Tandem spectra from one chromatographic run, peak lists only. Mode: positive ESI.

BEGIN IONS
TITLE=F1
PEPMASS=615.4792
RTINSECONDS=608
171.1172 4
177.0878 100
178.0922 7
193.1187 67
194.1187 8
195.0627 5
207.1386 3
223.0603 3
235.1682 4
241.0686 8
265.1839 5
300.0561 3
309.2018 36
310.1950 5
316.1364 4
324.2129 3
337.2342 48
338.2537 7
353.2651 9
377.3114 4
378.3267 9
433.3057 3
469.3454 26
470.3487 7
497.3774 11
498.3812 6
END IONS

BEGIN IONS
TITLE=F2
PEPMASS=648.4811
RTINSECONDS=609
177.0871 68
190.1238 24
193.1221 28
194.1217 12
226.1196 18
242.1144 12
245.1179 28
246.1199 15
265.1777 53
286.1453 92
287.1461 13
304.1526 37
309.1999 27
310.2094 11
322.1645 43
332.2229 19
337.2309 41
342.2097 11
350.1584 11
360.2188 20
378.2257 100
379.2330 16
406.2195 15
407.2252 21
434.2887 19
518.3457 12
536.3456 16
648.4781 23
END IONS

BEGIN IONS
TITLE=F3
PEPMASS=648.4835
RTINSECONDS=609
177.0888 36
190.1226 32
193.1179 14
226.1219 21
240.1451 13
245.1151 36
263.1309 12
265.1735 14
276.1578 10
281.1349 14
286.1429 100
287.1502 25
304.1531 74
305.1566 15
309.1974 12
322.1633 29
332.1462 12
332.2200 19
333.1490 11
350.1577 12
360.2140 20
378.2269 99
379.2298 46
406.2204 66
407.2297 17
434.2874 18
490.3432 11
648.4843 30
END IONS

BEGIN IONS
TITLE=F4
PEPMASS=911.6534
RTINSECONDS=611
263.2365 21
314.2708 13
332.1843 24
339.2869 26
360.1811 30
376.1774 13
378.1943 100
379.1957 23
393.6954 12
396.2033 19
539.2401 15
540.2484 12
551.2842 18
555.2297 12
575.5098 23
576.5143 13
577.5179 49
578.5164 20
601.5174 32
602.5229 27
603.5261 19
617.5164 29
631.2527 20
833.6288 14
871.5859 25
872.5750 13
908.5788 13
909.6231 15
END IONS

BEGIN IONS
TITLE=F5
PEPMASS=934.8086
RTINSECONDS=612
264.2458 10
277.2198 13
461.2221 12
551.2681 12
599.2416 15
599.5032 17
601.5192 100
602.5245 40
603.5300 34
604.5314 16
605.5558 11
617.5164 18
618.5228 13
619.5350 12
628.2812 12
638.2356 10
639.4172 10
641.2600 15
654.2455 10
659.2698 79
660.2773 28
731.8654 11
847.5861 12
883.7609 12
915.5234 15
919.5344 16
920.5600 15
932.5941 12
END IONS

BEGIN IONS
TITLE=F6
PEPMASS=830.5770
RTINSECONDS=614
201.1275 4
221.1556 5
257.0847 6
261.2462 4
296.0820 4
297.1233 5
306.1753 6
307.1702 4
322.0929 4
334.1606 10
335.1697 16
339.1488 4
371.2354 4
374.7714 4
468.2982 4
492.4119 4
546.3232 5
588.4055 4
647.4634 4
650.5733 4
657.4011 4
668.5739 6
668.6988 5
718.4557 7
752.5787 3
770.5536 13
828.5619 18
830.5756 100
END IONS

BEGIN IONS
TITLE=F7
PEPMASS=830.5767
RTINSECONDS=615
231.0959 3
260.1656 3
270.1472 3
271.1458 2
288.1570 3
297.1342 4
332.1433 2
334.1669 12
335.1669 8
352.1727 3
373.2034 2
378.1906 2
407.2494 2
409.2563 3
437.1910 2
446.2963 2
477.3277 2
493.3881 2
518.3627 2
768.5420 3
769.5273 3
770.5405 12
771.4556 2
771.5212 3
771.5562 4
827.5912 5
828.5677 12
830.5798 100
END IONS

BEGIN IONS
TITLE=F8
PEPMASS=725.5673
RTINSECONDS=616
220.1323 11
222.1468 12
230.1126 17
237.0736 13
244.1323 12
246.1481 22
248.1345 9
255.0798 9
290.1375 30
292.1554 9
294.1321 100
295.1346 13
297.1072 12
312.1497 19
318.1310 11
325.2215 9
328.3118 9
336.1451 25
340.2141 15
396.2933 8
431.1800 9
467.3713 10
470.3419 9
513.4478 8
667.5285 8
706.6207 8
707.6683 9
723.5143 17
END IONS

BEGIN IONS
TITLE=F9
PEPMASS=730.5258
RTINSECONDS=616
193.0862 6
211.0974 6
237.0744 20
239.0913 100
240.0945 8
246.1440 4
257.1011 23
258.1048 4
270.1648 4
275.0539 5
279.0792 9
294.1309 62
295.1374 6
312.1423 13
313.2644 4
319.1466 4
391.2825 24
392.2855 6
418.3030 8
477.3219 32
478.3148 9
559.3741 4
589.5469 6
618.3990 10
670.4955 4
709.4278 6
728.5149 20
730.5197 99
END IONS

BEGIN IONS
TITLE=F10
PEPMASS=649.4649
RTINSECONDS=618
193.0454 1
196.0725 2
213.0759 10
213.1056 1
214.0794 1
215.0804 2
240.1424 1
263.1318 2
266.1440 1
276.1574 1
295.1359 1
304.1506 2
305.1528 1
322.1573 1
332.2263 1
350.1684 1
425.2126 2
426.2130 2
477.3463 1
492.3247 1
535.3227 5
537.3375 20
538.3412 7
539.3456 2
589.4522 5
625.4282 1
647.4501 24
649.4640 100
END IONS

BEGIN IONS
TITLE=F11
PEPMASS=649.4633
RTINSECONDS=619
176.1077 1
195.0668 2
197.1331 1
211.0624 3
213.0768 10
214.0851 2
236.1606 1
240.1344 2
304.1605 3
333.2567 1
348.2016 2
365.2055 2
423.1976 4
425.2205 3
445.4511 2
475.3060 2
477.3173 2
478.3169 3
480.3611 2
535.3284 8
536.3224 2
537.3419 14
538.3465 10
539.3405 2
589.4553 5
590.4445 5
647.4459 27
649.4641 100
END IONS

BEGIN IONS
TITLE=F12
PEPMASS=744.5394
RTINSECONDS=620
205.0821 3
209.2116 3
213.0764 4
234.1536 4
251.0968 5
255.1792 3
262.1443 3
263.1556 4
264.2685 4
269.0966 3
291.1477 5
308.1494 5
309.1517 11
368.2077 3
382.2243 5
546.5215 3
572.3918 3
600.4991 3
630.3881 4
630.4166 3
632.4026 10
666.5348 14
682.4980 5
684.5151 6
685.5189 5
688.5107 5
742.5195 23
744.5364 100
END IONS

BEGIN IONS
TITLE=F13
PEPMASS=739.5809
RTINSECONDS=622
216.1376 3
234.1487 10
244.1298 5
262.1437 15
263.1500 4
272.1238 6
278.1386 4
280.1558 6
290.1378 25
291.1408 4
306.1363 7
308.1482 100
309.1528 16
310.1560 4
326.1610 3
684.5125 3
END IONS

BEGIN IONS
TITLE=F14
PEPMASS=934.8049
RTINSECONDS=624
217.1009 43
243.1525 10
265.2487 13
339.2785 9
365.1247 16
475.3692 9
503.2522 9
601.5153 100
602.5094 22
603.5390 84
604.5368 21
605.5475 15
615.4921 14
617.5131 34
618.5144 19
619.5142 9
622.2480 10
655.2775 16
656.2918 23
657.2411 13
657.2838 43
744.5470 21
871.6221 10
917.5336 10
930.6526 19
931.5583 12
931.6498 22
932.5218 10
END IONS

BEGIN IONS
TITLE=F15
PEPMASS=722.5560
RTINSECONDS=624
208.1325 11
216.1409 11
218.1527 11
219.1022 7
223.0634 6
234.1482 11
244.1332 27
244.1728 6
246.1501 9
248.1307 13
250.1434 17
251.0890 19
262.1414 17
263.1486 8
272.1272 13
273.1341 6
280.1560 21
288.1211 7
290.1362 21
294.1337 8
308.1469 100
309.1501 19
340.2086 15
349.1823 7
354.2273 9
370.2487 6
452.3429 21
484.3561 6
END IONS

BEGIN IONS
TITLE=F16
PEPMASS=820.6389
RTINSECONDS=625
212.1195 7
305.1564 7
315.2096 22
316.1914 6
316.2172 10
317.2194 17
319.2101 6
332.1474 20
343.1991 27
344.2118 8
345.2311 6
346.2233 11
350.1661 18
361.2101 20
368.2021 9
389.2065 100
390.2127 19
453.3023 8
480.3330 32
491.3923 7
491.4444 8
498.3363 8
531.3987 7
575.3970 12
610.4725 11
650.3901 6
740.6040 7
817.6342 6
END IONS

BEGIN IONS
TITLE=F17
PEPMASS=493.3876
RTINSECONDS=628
203.1380 4
209.0913 6
223.1245 4
231.0632 4
266.1787 4
269.1360 33
270.1467 4
381.2620 100
382.2615 14
491.4686 3
493.3848 70
END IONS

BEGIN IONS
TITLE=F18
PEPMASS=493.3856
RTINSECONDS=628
223.1254 4
269.1370 21
270.1379 5
381.2609 100
382.2667 21
383.2654 4
493.3866 60
END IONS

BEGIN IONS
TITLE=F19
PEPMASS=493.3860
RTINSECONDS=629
247.0443 5
269.1354 38
270.1400 13
279.2321 4
293.0426 3
297.2586 3
381.2602 100
382.2614 22
490.4721 4
491.2628 3
491.4331 4
493.3860 76
END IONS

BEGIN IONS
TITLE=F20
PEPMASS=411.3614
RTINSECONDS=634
175.1104 15
182.1181 3
183.1230 7
185.1308 3
189.1248 8
189.1677 4
191.1804 4
199.1640 3
201.1305 4
217.1590 4
219.2095 4
224.9829 4
233.2231 4
234.2291 3
239.1770 3
275.2732 10
284.2906 4
289.2997 5
297.2670 3
298.3467 3
301.2531 6
353.1284 3
353.3216 3
368.3358 4
391.2464 3
393.3452 5
394.3515 3
411.3660 100
END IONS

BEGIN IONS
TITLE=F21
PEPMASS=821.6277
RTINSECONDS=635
246.1477 19
277.1507 25
303.2120 18
345.2157 100
346.2149 26
389.1973 25
389.2783 38
435.2832 50
436.2883 18
449.2979 23
477.3123 43
495.3085 18
496.3076 23
519.3499 39
520.3449 30
534.9696 56
535.9675 57
536.9667 48
537.3510 34
553.9918 41
565.4206 53
624.0585 33
649.5034 20
761.5992 66
762.6101 36
763.6055 36
819.6575 18
821.6214 18
END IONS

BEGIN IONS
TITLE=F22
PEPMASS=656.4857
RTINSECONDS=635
190.1218 15
191.1240 10
192.1333 16
193.0548 11
220.1378 14
223.0931 28
225.1076 12
236.1337 13
246.1233 11
249.0766 28
264.1214 27
266.1336 13
267.0832 10
276.2029 10
280.1158 13
282.1293 25
316.2236 18
319.2195 10
339.2868 12
352.3518 9
355.2095 13
501.1932 12
509.4488 10
544.3608 30
545.3589 24
546.3806 60
601.5251 10
656.4797 100
END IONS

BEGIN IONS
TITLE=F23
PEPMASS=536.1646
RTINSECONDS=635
223.0687 3
225.0455 7
239.0896 7
281.0506 39
281.2901 5
282.0549 6
282.2776 19
283.0316 13
283.2787 4
299.0620 100
299.3005 4
300.0628 29
301.0589 10
302.0627 6
326.9637 14
327.9735 4
343.0048 3
344.9730 26
345.9758 9
346.9731 4
356.0687 4
359.0315 10
361.0261 5
415.0370 18
416.0345 7
475.4904 4
520.5033 4
END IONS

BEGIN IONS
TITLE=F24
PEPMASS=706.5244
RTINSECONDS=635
177.0869 26
186.1381 4
193.1149 11
265.1772 30
266.1753 10
268.9987 4
271.0726 4
336.2188 5
337.2332 39
338.2369 18
345.1880 8
353.2650 10
356.0732 4
357.0697 5
377.3221 4
425.3203 10
426.3202 6
436.2799 4
438.2800 5
497.3894 6
498.3831 4
548.3925 20
550.4097 11
551.4160 5
594.3958 24
595.3991 10
604.4592 12
706.5205 100
END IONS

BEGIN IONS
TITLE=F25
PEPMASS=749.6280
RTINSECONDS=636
200.1426 14
215.1058 14
222.2218 13
239.2366 30
320.1448 20
401.3450 21
406.2949 19
407.2968 17
408.3083 14
419.3545 16
424.3033 20
425.3495 14
467.2775 19
467.3767 74
468.3801 21
475.3717 15
493.3914 100
494.3974 22
495.4183 13
577.5145 56
577.5543 13
578.5189 36
688.5033 43
689.5197 31
690.6195 13
746.5231 24
747.5275 23
747.6030 14
END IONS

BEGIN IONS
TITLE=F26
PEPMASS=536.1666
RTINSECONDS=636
223.0628 16
237.2149 11
239.0962 19
249.0459 13
267.0006 12
267.2684 8
267.9986 9
272.1538 11
281.0497 44
282.2785 31
283.0494 12
299.0608 100
300.0607 40
301.0621 21
318.0659 8
326.9659 38
344.9745 43
345.9719 8
345.9926 11
346.9776 26
359.0261 35
364.1660 9
410.4380 9
415.0400 29
416.0509 8
417.0331 10
516.4575 8
536.1697 11
END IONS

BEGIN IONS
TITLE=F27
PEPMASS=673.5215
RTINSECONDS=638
177.0891 74
193.1198 39
194.1203 4
209.1517 3
265.1782 45
266.1765 6
337.2344 100
338.2347 17
353.2657 8
425.3243 7
426.3279 3
497.3777 15
498.3828 6
END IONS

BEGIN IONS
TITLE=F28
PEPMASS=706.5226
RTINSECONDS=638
177.0880 21
178.0866 4
191.1062 6
193.1157 7
193.1409 4
243.1016 10
264.1227 5
265.1733 24
337.2287 8
346.2088 4
377.3141 5
411.3611 7
418.2368 5
425.3228 4
474.1504 4
492.3325 7
549.4069 4
550.4106 10
551.4080 11
563.4971 6
564.3738 4
594.3975 17
595.4080 6
596.3888 5
604.4410 5
703.5090 4
703.5693 4
706.5251 100
END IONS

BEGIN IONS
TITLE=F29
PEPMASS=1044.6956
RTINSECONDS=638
309.1986 4
352.1779 3
365.1223 4
395.1690 4
401.2944 3
408.1980 3
419.2297 4
432.2030 7
433.1976 6
437.1709 3
447.2101 5
450.2121 5
488.2826 3
489.2673 3
507.2764 3
531.3175 3
546.3111 3
562.3217 3
589.2827 3
607.4387 3
746.4385 3
873.5580 4
984.6818 4
985.6839 6
985.7607 3
987.6204 3
1042.6683 14
1044.6947 100
END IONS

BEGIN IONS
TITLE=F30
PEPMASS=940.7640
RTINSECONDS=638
337.1259 22
392.1708 34
411.1951 18
462.2933 17
475.3154 17
487.3778 40
490.2293 22
531.3751 21
601.5129 15
603.5294 24
615.4560 15
639.4975 16
657.5027 22
669.5061 14
684.5278 21
697.5404 18
698.5392 20
708.5054 15
767.6119 47
768.6142 35
785.6293 44
809.6397 43
810.6277 32
823.6441 15
881.7567 23
921.7547 20
922.7579 25
940.7690 100
END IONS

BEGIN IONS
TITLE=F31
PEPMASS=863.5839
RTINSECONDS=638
192.0850 4
197.1314 5
221.1091 4
232.1308 4
247.0945 8
262.0996 4
293.1035 10
311.1105 10
312.1220 11
312.2887 4
367.1668 4
380.3388 4
452.2241 5
551.5075 5
573.4977 4
578.3157 4
702.5861 5
748.5330 5
783.0415 4
801.5204 5
802.5952 10
803.5620 9
804.5633 5
859.6157 13
860.6208 5
861.5654 28
861.6188 15
863.5800 100
END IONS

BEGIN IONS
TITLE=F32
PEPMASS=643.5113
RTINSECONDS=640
177.0889 92
178.0903 9
193.1189 84
194.1212 7
195.1228 4
209.1463 8
265.1773 9
337.2340 100
338.2370 14
339.2391 5
353.2624 12
355.2544 3
497.3790 54
498.3871 19
END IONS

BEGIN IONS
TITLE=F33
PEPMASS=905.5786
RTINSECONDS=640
245.2289 5
265.2495 4
313.2731 4
339.2919 7
451.3728 3
567.2630 18
568.2642 9
575.5009 30
576.5067 6
577.5207 43
578.5195 16
591.4995 8
601.5200 31
602.5209 7
607.2478 8
617.5181 8
618.5227 4
623.2858 3
624.2613 4
625.2637 17
626.2716 23
627.2820 51
628.2842 21
901.5821 5
902.0971 4
902.5898 7
903.5867 11
905.5757 100
END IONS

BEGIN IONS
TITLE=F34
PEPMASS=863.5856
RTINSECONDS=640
211.0617 3
219.1049 3
265.1062 3
273.2093 3
291.0895 4
293.1017 3
294.1049 6
311.1142 15
312.1093 8
368.1687 3
369.1224 3
397.3919 3
411.1938 3
423.2296 3
504.2507 3
551.5257 3
603.5538 3
701.5935 3
751.4482 3
761.5854 2
801.5756 4
803.5697 11
804.5674 4
854.6262 3
859.6069 10
860.6401 3
861.5738 18
863.5861 100
END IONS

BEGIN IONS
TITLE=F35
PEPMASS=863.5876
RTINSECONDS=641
205.0882 5
211.1742 4
247.0852 4
251.0913 3
265.1038 8
304.1665 5
311.1202 19
312.1239 6
360.2314 4
362.1854 3
367.1774 4
391.2690 4
471.3737 4
478.2907 4
573.5034 4
582.2688 3
679.6049 6
690.4176 3
751.4680 5
801.5493 10
802.5580 5
803.5734 12
804.5637 7
805.6071 4
859.6104 6
860.6349 5
861.5684 30
863.5853 100
END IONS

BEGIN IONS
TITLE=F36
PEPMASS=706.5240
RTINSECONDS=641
225.2189 5
265.1781 7
280.0917 5
288.1228 8
306.1447 11
316.1902 10
334.1368 8
362.1962 8
363.2026 6
372.1213 5
391.1956 6
436.2703 6
437.2751 6
448.3388 8
449.2019 6
464.2562 6
474.3271 9
476.3356 5
483.2986 6
548.4028 16
550.4123 13
594.4033 30
595.4025 15
596.4130 6
605.4736 5
703.4290 9
703.5056 6
706.5259 100
END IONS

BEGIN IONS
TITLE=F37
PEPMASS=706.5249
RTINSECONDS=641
178.0913 4
195.1393 4
195.1691 4
204.1360 3
220.1282 5
282.2830 3
288.1205 5
306.1360 12
308.1471 3
316.1876 4
317.1975 5
322.2107 3
336.2101 5
362.1956 5
373.1757 4
418.2602 5
437.3484 4
447.2527 5
448.3535 4
474.3459 3
562.4775 4
594.3978 29
595.4120 9
604.4386 6
619.4646 4
650.4459 7
692.5946 4
706.5246 100
END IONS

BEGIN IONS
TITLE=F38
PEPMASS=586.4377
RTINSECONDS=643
362.1901 6
418.2513 26
419.2545 8
474.3127 100
475.3158 31
530.3757 27
531.3779 9
586.4343 3
END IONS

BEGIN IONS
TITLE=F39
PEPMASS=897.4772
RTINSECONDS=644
205.1256 6
219.1002 3
219.1697 3
353.3840 3
415.1820 10
417.1893 3
471.2348 5
513.2467 3
563.1667 3
563.2244 100
564.2330 20
565.2390 7
569.3173 4
603.5306 3
615.4971 4
619.2897 29
620.2963 14
675.3552 45
676.3561 16
677.3549 6
711.2841 8
712.2735 8
731.4172 8
734.4269 3
767.3386 4
768.3276 3
END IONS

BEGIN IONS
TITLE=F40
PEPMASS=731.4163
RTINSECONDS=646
163.1127 12
205.1241 17
233.1306 11
251.1438 13
270.1357 8
278.3061 12
279.1306 47
287.1613 9
293.2099 19
374.3609 8
391.2561 100
409.2827 22
418.9904 8
427.2511 11
427.2918 15
521.3984 37
527.2992 16
537.9783 10
539.4103 23
569.3188 38
569.3717 9
570.3367 13
577.4731 18
623.4488 14
651.5217 25
728.5139 15
728.5698 10
731.4221 60
END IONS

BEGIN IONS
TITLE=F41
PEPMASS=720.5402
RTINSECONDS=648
177.0885 9
253.1914 5
256.2496 6
390.2685 12
407.2984 7
410.2962 10
411.3000 6
419.2644 12
436.2686 9
438.2784 5
452.2978 56
453.2997 11
496.2902 5
503.3749 7
548.3953 17
564.4243 33
565.4221 12
565.4501 14
566.4174 5
608.4149 52
609.4099 23
609.4479 9
611.4186 7
620.4433 6
632.5219 6
660.5422 5
662.5353 5
720.5418 100
END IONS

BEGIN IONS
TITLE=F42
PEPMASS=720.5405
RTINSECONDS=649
206.1522 2
221.1217 3
233.1492 2
234.1524 4
235.1485 2
243.1299 3
260.1296 2
278.1373 7
324.1451 3
342.1924 2
374.2597 2
436.2709 7
452.3002 7
496.2874 9
497.2945 6
504.3980 3
548.3962 10
549.3934 6
551.4802 2
564.4288 17
567.4061 3
577.5406 3
607.3840 2
608.4171 36
609.4134 21
610.4186 7
660.5428 2
720.5392 100
END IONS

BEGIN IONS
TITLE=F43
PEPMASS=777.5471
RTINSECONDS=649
200.1569 4
221.0821 6
239.0937 6
247.2391 3
249.0745 4
266.2668 3
267.0876 27
279.1234 3
285.0959 19
300.1094 3
323.1455 5
341.1574 4
355.0695 9
359.0222 5
493.3892 46
494.3928 9
495.3899 3
603.5342 11
604.5439 10
605.4005 7
605.5515 4
639.4351 4
663.4163 8
665.4201 4
694.0216 4
774.6108 5
775.5305 36
777.5478 100
END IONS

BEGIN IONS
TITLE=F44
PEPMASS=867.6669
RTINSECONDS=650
225.0737 5
242.1559 5
270.1564 4
274.1453 7
290.1736 14
311.1124 6
316.1556 19
323.1140 7
326.1397 5
334.1635 8
344.1490 15
360.1456 17
361.1543 6
362.1585 100
363.1632 19
364.1620 7
378.1535 6
380.1706 73
381.1736 9
436.2318 23
437.2621 4
533.2529 11
534.2508 4
592.2651 12
593.2727 45
594.2912 5
812.6043 7
864.5973 7
END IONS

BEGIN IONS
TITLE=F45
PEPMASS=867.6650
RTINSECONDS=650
290.1748 6
300.1561 4
316.1533 9
317.1558 5
318.1712 6
326.1403 5
334.1606 5
344.1458 5
360.1477 10
361.1470 5
362.1606 100
363.1650 10
364.1642 9
378.1572 6
380.1716 44
381.1720 10
436.2354 15
437.2306 4
533.2528 17
592.2671 19
593.2751 45
594.2736 8
758.4826 3
812.5970 3
863.6123 3
867.6544 5
END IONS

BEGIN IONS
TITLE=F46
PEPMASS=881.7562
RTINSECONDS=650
409.1547 3
421.2674 3
435.3693 4
462.3271 3
525.4657 3
547.2333 16
548.2345 3
579.2534 5
599.5165 5
600.4988 3
606.2498 18
607.2537 100
608.2631 14
818.5536 3
857.5451 4
877.5815 7
878.6066 4
879.6138 4
881.7538 7
END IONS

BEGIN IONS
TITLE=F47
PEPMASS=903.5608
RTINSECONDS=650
263.2357 30
339.2902 23
448.2000 35
493.3787 22
538.2552 49
553.2147 55
563.2649 24
575.5009 24
577.5234 28
593.2839 35
597.2034 34
601.4948 25
603.5325 23
604.5341 23
607.2635 54
608.2625 43
617.5057 39
622.2817 29
623.2852 69
625.2679 39
629.2419 93
845.6273 22
886.5687 54
887.5612 32
901.5775 100
901.6429 30
901.6993 30
903.5539 70
END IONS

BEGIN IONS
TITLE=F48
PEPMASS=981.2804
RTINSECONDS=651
217.1004 16
239.0962 52
240.0915 17
281.0472 23
295.1232 15
299.0595 98
300.0630 38
341.0174 16
355.0700 100
357.0713 21
359.0281 54
361.0257 22
415.0289 39
417.0235 15
429.0866 59
430.0969 16
431.0764 21
433.0554 15
447.0942 18
490.0568 19
503.1021 32
504.1120 26
505.1060 17
603.5408 21
671.5342 15
833.0779 16
913.7490 16
921.7726 16
END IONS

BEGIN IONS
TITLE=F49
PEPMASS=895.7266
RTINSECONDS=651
233.1806 18
234.1358 17
279.2321 21
282.1050 19
321.2323 17
323.1131 15
338.0953 19
359.0233 15
362.1649 24
380.1668 43
422.3482 16
495.3602 18
539.2446 52
540.2451 16
563.2324 46
579.5156 16
601.5261 16
603.5300 21
617.5197 26
618.5236 19
619.2773 27
639.5126 19
675.3490 29
734.4891 18
891.6889 24
893.5930 18
893.7110 62
895.7300 100
END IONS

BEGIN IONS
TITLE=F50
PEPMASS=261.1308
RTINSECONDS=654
202.8692 11
261.1305 100
END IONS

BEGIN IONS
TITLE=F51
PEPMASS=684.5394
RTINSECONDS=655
193.0504 6
194.0549 3
195.0289 3
195.0616 6
211.0582 4
221.0454 26
229.0536 4
233.1539 4
239.0541 100
240.0583 9
241.0761 6
295.1155 10
313.1283 4
682.5668 3
END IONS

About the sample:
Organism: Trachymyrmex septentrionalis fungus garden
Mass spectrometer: maXis
Study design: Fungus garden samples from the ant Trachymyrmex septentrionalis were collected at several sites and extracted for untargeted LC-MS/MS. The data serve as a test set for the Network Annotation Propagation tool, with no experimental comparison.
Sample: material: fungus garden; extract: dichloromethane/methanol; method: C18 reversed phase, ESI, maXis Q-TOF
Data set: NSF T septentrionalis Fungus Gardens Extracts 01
